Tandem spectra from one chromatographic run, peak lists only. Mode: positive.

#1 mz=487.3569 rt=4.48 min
487.3632(100.0)  469.3381(93.4)  469.3625(64.8)  427.2525(16.4)  145.1068(15.9)  169.1043(13.7)  469.3817(11.4)  59.0622(8.1)  199.1493(7.4)  133.0977(6.1)  121.0972(5.8)  187.1511(3.6)  159.1168(3.3)  137.0930(3.1)

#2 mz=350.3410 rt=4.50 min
350.3439(100.0)  333.0038(16.7)  112.0748(8.3)  266.1814(4.3)  207.1502(1.9)

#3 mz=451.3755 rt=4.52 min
59.0635(100.0)

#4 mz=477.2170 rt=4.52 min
417.1573(100.0)  335.1765(46.5)  361.0947(34.5)  279.1142(23.4)  271.2045(19.0)  305.0334(13.1)  223.0517(12.6)  215.1413(8.8)  477.2125(5.6)  243.1730(4.0)  213.1612(3.0)  159.0806(2.5)  193.0406(2.1)

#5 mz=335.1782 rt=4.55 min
335.1753(100.0)  271.2092(32.2)  279.1121(27.0)  215.1427(15.7)  281.1391(11.1)  269.1902(10.8)  205.0418(9.4)  150.0582(8.1)  256.9619(5.3)  223.0500(4.9)  277.1339(2.7)  128.0648(1.9)

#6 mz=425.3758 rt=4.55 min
425.3700(100.0)  215.0271(28.4)  135.1184(16.9)  407.2691(9.8)  88.1142(4.5)

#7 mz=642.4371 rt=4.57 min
625.3213(100.0)  569.2634(12.7)  513.1961(12.0)  512.1973(9.1)  568.2562(6.7)  624.3135(4.7)  511.1867(3.0)  281.1179(2.5)  455.1303(2.5)  456.1332(2.4)

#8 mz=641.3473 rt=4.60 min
624.3193(100.0)  641.3467(17.9)  512.1930(15.0)  568.2559(13.2)  511.1907(10.2)  623.3161(7.6)  567.2526(4.7)  455.1270(3.2)  456.1308(3.0)  510.1884(2.4)

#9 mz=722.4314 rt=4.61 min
722.4254(100.0)  621.3095(94.7)  102.1287(19.0)  509.1850(7.8)  565.2469(5.1)  433.1551(2.2)  453.1238(2.1)

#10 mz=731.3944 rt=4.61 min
731.3882(100.0)  643.2914(86.8)  111.0904(57.1)  643.3074(46.3)  621.3080(9.2)  509.1952(4.2)

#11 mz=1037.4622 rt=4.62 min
621.3083(100.0)  565.2532(50.3)  1037.4769(46.2)  417.1567(27.9)  509.1864(13.9)  417.3036(8.4)  621.3384(7.7)  1037.4487(6.6)  622.3226(4.3)  399.2384(4.1)  399.2554(4.1)

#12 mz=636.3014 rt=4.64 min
619.2872(100.0)  621.3081(89.8)  337.1586(22.9)  281.0774(17.4)  621.3334(17.3)  335.1795(15.2)  621.2827(10.4)  533.2261(9.6)  565.2531(4.9)

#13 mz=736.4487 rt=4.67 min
116.1435(100.0)  621.3050(50.6)  623.3118(10.3)  622.3061(6.6)  509.1836(6.2)  565.2430(5.7)  116.1110(3.8)  510.1891(3.6)  622.3328(3.4)  116.1046(3.0)  74.0981(2.2)  223.0582(2.1)

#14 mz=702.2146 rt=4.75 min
702.2139(100.0)  355.0706(59.8)  371.1018(48.2)  429.0906(38.9)  341.0183(31.4)  445.1206(31.3)  281.0502(14.3)  266.9960(13.5)  223.0627(12.9)  643.2902(12.1)  667.1776(12.0)  644.3010(10.5)  184.0757(8.5)  297.0833(7.5)

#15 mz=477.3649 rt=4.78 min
477.3602(100.0)  417.1589(10.8)  59.0634(10.4)  335.1754(4.9)  361.0948(4.5)  459.3503(4.1)  279.1138(3.7)  442.3726(2.6)  271.2079(2.2)  305.0368(1.9)  460.2854(1.2)  217.1156(1.0)  215.1425(1.0)  441.3500(0.9)

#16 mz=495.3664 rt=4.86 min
419.3498(100.0)  495.3699(98.7)  413.2641(28.0)  153.0560(17.2)  125.0577(14.0)  363.3267(6.1)  169.0541(2.8)  123.0386(2.4)  400.3343(2.1)

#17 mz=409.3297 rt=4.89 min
392.2870(100.0)  149.0226(96.7)  150.0267(51.7)  391.3228(39.2)  151.0746(34.1)  165.0905(19.5)  167.0353(15.3)  261.1425(14.9)  191.1098(14.6)  349.0654(13.6)  177.0961(12.3)  279.1614(11.0)  273.1816(10.9)  179.1141(9.3)

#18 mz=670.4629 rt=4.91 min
670.4672(100.0)  653.4579(19.6)  653.2896(14.9)  625.3020(11.7)  519.4053(9.1)  485.3647(8.8)  625.4031(7.1)  653.4426(6.8)  625.4202(6.7)  608.3158(6.6)  385.2918(5.2)  635.4989(5.0)  309.2847(4.7)  486.3633(4.4)

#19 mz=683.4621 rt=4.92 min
623.3159(100.0)  683.4637(57.0)  622.3137(18.1)  410.2507(12.0)  510.1819(9.3)  485.3712(8.4)  509.1977(7.6)  567.2510(7.5)  494.3831(6.6)  642.2750(6.4)  567.2686(6.3)  511.1892(6.0)  383.2412(5.8)  281.1292(5.7)

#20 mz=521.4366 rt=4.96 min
521.4332(100.0)  185.1551(28.5)  88.1137(15.5)  59.0604(13.1)  186.1590(11.3)  434.1547(10.3)  504.2969(7.4)  373.3065(6.4)

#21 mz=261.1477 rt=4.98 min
98.9739(100.0)  159.0295(71.0)  141.0029(55.7)  160.0388(47.5)  140.0025(33.3)  244.1971(29.3)  158.9988(17.7)

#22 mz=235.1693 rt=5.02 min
235.1727(100.0)  179.1103(24.0)  156.0722(7.6)  57.0694(5.5)  218.1152(5.4)

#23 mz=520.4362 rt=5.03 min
520.4302(100.0)  88.1149(68.8)  503.2326(24.8)  503.3230(21.7)  223.1059(14.5)  460.2580(11.9)  102.1299(9.8)  437.2661(8.7)  184.0776(7.5)  177.1062(7.4)  89.0590(6.5)  503.3043(6.2)  321.0398(5.0)  309.2840(4.9)

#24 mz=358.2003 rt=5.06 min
341.0925(100.0)  256.9664(22.3)  98.9764(3.7)  91.0578(3.5)  153.0686(3.4)

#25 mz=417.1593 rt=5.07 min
417.1637(100.0)  271.2089(12.6)

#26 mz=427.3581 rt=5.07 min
427.3603(100.0)  231.1462(25.8)  233.1483(11.1)  217.1238(10.7)  409.3558(9.8)  245.1508(7.6)  203.1085(6.9)  149.0951(5.9)  231.1248(3.7)

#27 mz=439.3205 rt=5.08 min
439.3154(100.0)  379.2940(30.5)  239.1506(19.4)  149.1292(11.5)  113.0758(6.7)  59.0639(4.8)

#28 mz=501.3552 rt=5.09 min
501.3507(100.0)  457.3749(10.0)  227.1222(9.4)  385.3058(9.2)  439.3562(6.6)

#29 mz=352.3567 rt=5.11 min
352.3570(100.0)  279.0947(18.9)  317.1314(4.7)  310.1776(4.7)  59.0611(3.1)  201.0488(2.8)  127.1051(2.3)  86.1003(0.9)

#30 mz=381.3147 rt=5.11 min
175.1151(100.0)  363.2691(50.1)  213.1253(48.0)  197.1346(46.2)  226.1447(39.5)  217.1600(38.7)  209.1273(28.5)  172.9423(25.9)  145.1001(23.7)  280.1132(22.0)  55.0557(19.5)  216.9303(9.7)  169.1013(8.5)  131.0803(7.5)

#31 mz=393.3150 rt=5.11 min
393.3178(100.0)  149.0225(83.2)  151.0279(71.0)  268.1894(51.2)  150.0271(44.8)  169.0399(10.7)  167.0292(10.7)  268.1793(6.8)  57.0680(6.2)  168.0376(5.4)  155.0858(5.1)  268.1678(3.4)  263.1586(3.3)

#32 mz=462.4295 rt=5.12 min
444.3862(100.0)  427.3586(80.4)  445.3583(60.5)  341.0096(39.7)  445.3754(35.3)  445.1190(22.7)  429.0962(14.8)  231.1364(14.5)  420.3426(9.8)  165.0885(9.2)  341.0258(8.8)  324.9786(8.6)  81.0714(8.6)  307.2910(8.4)

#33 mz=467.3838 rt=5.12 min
215.0199(100.0)

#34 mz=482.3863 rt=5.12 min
424.3308(100.0)  482.3809(71.1)  465.3676(55.9)  405.3719(39.1)  59.0627(9.9)  203.1053(9.2)

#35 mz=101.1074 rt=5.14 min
101.1090(100.0)  59.0644(31.1)  83.0534(11.5)  84.0918(10.1)  60.0502(5.9)  83.0888(4.6)  60.0432(3.9)  56.0649(2.5)  55.0591(2.5)  56.0702(1.3)

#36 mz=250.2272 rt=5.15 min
250.2298(100.0)  166.1332(63.0)  208.1783(53.3)  124.0881(19.7)  208.1482(9.0)  124.0814(5.2)  59.0614(3.6)  107.0593(2.4)  215.0908(2.3)

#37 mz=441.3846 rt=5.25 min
441.3896(100.0)  59.0677(19.8)  260.9546(15.6)  59.0620(15.5)  383.3102(14.2)  423.3191(10.0)  187.1429(9.9)  423.3467(5.0)

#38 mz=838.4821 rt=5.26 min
838.4813(100.0)  431.3492(27.8)  821.5233(12.2)  807.2851(4.3)  807.1086(4.3)  339.2839(3.5)  780.5547(3.2)  778.4357(3.2)  218.1072(2.2)  385.2767(2.2)  293.2108(1.9)  649.5194(1.9)  309.2830(1.3)  803.5020(1.1)

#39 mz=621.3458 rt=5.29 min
509.1832(100.0)  565.2514(63.6)  453.1216(36.3)  223.0498(22.0)  335.1781(16.1)  433.1477(15.2)  271.2029(12.9)  279.1106(12.4)  241.1977(6.2)  337.1818(6.0)  215.1445(5.9)  415.1867(5.3)  619.3367(4.7)  397.0606(3.6)

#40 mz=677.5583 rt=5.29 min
677.5574(100.0)  184.0713(33.3)

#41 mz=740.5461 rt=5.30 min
740.5438(100.0)  551.4944(18.5)  88.1138(10.0)  550.4882(6.2)  549.4865(3.7)  723.4947(3.4)  430.3734(1.2)  653.4558(1.1)  549.5101(1.0)  734.5154(0.8)

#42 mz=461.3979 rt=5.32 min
461.3969(100.0)  429.3704(33.9)  177.0891(20.5)  387.3575(12.3)  419.3539(8.5)  149.0931(6.1)  383.3885(4.9)  151.0691(4.1)  401.3768(3.3)  175.0724(3.3)  165.0915(3.2)  355.0039(3.1)  125.1035(2.8)  195.1009(2.3)

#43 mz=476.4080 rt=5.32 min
431.3513(100.0)  476.4131(10.0)  167.0697(9.2)  151.0772(5.2)  207.1053(4.9)  459.2766(3.8)  189.0966(3.5)  193.0826(3.1)  221.1137(3.0)  277.1803(2.5)  385.3517(2.5)  205.1279(2.2)  413.3637(2.1)

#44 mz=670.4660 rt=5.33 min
653.4373(100.0)  670.4710(50.5)  119.0857(19.8)  533.3853(11.2)  413.3238(6.2)  519.3842(4.4)  385.2897(3.7)  519.3647(3.4)  267.2660(2.5)  651.3818(2.2)

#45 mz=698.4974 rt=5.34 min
698.5038(100.0)  653.4384(33.7)  119.0869(11.3)  385.2950(4.4)  653.4746(2.8)

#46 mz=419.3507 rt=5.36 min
419.3555(100.0)  149.0215(50.4)  275.1610(21.5)  153.0539(16.7)  167.0315(4.8)  55.0619(1.4)

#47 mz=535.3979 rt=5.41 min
535.3980(100.0)  207.1379(33.8)  235.1344(20.5)  253.1388(7.6)  398.0486(5.5)  183.1463(4.6)  88.1099(3.0)  111.0855(2.9)  440.1249(2.9)  217.1273(2.7)  139.0743(2.2)  193.1235(1.9)  189.1313(1.9)  167.0727(1.8)

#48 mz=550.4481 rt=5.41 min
515.4099(100.0)  337.2673(97.6)  550.4556(74.9)  429.3791(31.5)  490.2478(26.9)  533.4055(14.0)  255.2010(9.7)  467.2716(6.6)  88.1132(2.9)

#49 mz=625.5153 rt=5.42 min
625.5171(100.0)  590.4886(10.2)  608.4637(9.2)  327.2579(5.9)  339.2890(5.9)  351.2156(4.8)  469.3333(3.0)  179.0627(2.5)  352.2294(0.9)  59.0674(0.7)  194.1158(0.7)

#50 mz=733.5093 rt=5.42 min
184.0733(100.0)  309.2859(81.0)  727.8511(58.0)  185.0774(31.3)  309.2685(21.6)  186.0707(19.5)  111.1156(15.1)  186.0793(9.8)  177.1114(9.5)  327.1851(6.5)

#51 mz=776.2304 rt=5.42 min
776.2327(100.0)  371.1016(42.1)  355.0680(36.1)  429.0888(20.5)  445.1185(20.5)  281.0503(17.9)  741.1967(16.4)  341.0194(15.2)  503.1110(14.3)  223.0649(8.8)  266.9988(7.2)  297.0841(6.0)  519.1362(4.5)  389.1141(3.6)

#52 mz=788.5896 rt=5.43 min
599.4982(100.0)  730.5424(88.0)  771.5330(11.2)  603.5335(10.9)  184.0715(8.2)  405.3176(7.8)  184.0819(5.6)  701.4667(4.7)  603.5082(4.4)  313.2807(4.2)  355.0667(3.4)

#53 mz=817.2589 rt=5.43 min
817.2558(100.0)  59.0621(11.5)  800.5200(8.1)  730.5540(7.8)  179.1015(6.2)  219.1715(3.4)  308.1235(2.0)  219.1772(1.7)  782.5186(1.6)

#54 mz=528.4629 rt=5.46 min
528.4647(100.0)  301.2143(25.4)  469.3706(10.8)  511.3725(8.4)  470.3628(8.0)  419.3889(6.8)  468.3202(5.6)  245.0673(5.2)  408.3302(4.5)  219.1326(4.4)  493.3649(3.7)  487.3739(3.3)  451.3342(3.1)  287.1806(2.5)

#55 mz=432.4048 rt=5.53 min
185.1537(100.0)  432.4038(51.1)  415.2595(44.3)  415.3683(36.6)  415.2155(23.1)  151.0748(22.9)  397.3543(22.6)  415.3924(19.3)  166.0591(12.2)  177.1084(11.3)  221.1179(11.3)  193.0840(10.5)  167.0721(8.6)  397.3620(7.5)

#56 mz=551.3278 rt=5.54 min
439.2059(100.0)  551.3353(87.4)  495.2645(68.8)  383.1389(37.4)  327.0774(29.3)  446.3618(4.9)  439.2334(3.2)  383.1664(3.0)

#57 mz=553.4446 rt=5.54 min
553.4400(100.0)  490.4036(61.7)  441.2154(25.9)  440.2094(25.9)  490.3809(25.5)  430.3676(24.3)  329.0707(21.2)  497.2699(20.3)  328.0806(16.5)  429.3586(13.5)  131.0844(12.6)  497.2854(11.6)  461.3790(11.2)  384.1478(10.2)

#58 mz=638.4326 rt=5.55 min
621.3111(100.0)  509.1879(24.4)  565.2542(12.6)  638.4320(8.0)  453.1220(6.1)  335.1833(5.9)  279.1139(4.6)  271.2060(3.1)  215.1460(2.1)

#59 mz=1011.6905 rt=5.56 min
1011.6809(100.0)  1003.1869(41.7)  309.2808(15.7)  529.4002(9.7)  469.3653(4.6)  89.0572(2.0)

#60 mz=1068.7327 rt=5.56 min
1068.7373(100.0)  309.2805(11.3)  1060.2238(10.9)  1051.7372(4.1)  806.4987(3.6)  788.2931(3.5)  441.3529(1.8)  133.0802(1.0)  227.1962(0.6)

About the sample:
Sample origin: Homo sapiens
Method: positive ion mode
Time: 7 days
Material: white adipose tissue
Dose: 1 uM
Project: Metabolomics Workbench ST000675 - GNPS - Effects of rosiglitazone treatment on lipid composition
